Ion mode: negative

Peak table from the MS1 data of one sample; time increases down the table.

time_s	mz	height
496	401.811	1.1e1
497	234.879	7.1e0
497	490.744	5.1e0
498	250.944	1.6e1
498	721.357	1.3e1
498	345.873	5.1e0
500	142.899	1.4e1
500	262.822	1.3e1
500	177.862	5.1e0
500	307.860	4.1e0
501	190.889	1.6e1
501	184.894	1.1e1
501	303.784	1.0e1
502	237.875	4.1e0
503	100.933	1.5e1
503	174.864	1.5e1
503	188.889	1.3e1
504	187.893	1.1e1
504	218.835	8.1e0
504	264.820	6.1e0
504	186.883	4.1e0
505	246.942	1.5e1
505	102.952	9.7e0
505	125.934	4.1e0
506	112.986	1.3e1
506	187.887	1.3e1
506	260.820	1.3e1
506	301.796	1.0e1
506	239.867	7.1e0
507	117.929	1.7e1
508	306.794	1.2e1
508	340.869	7.1e0
508	475.807	7.1e0
512	118.928	7.1e0
512	113.923	4.1e0
513	461.248	7.1e0
513	303.789	7.1e0
514	649.159	1.7e1
514	675.116	1.1e1
514	260.832	9.1e0
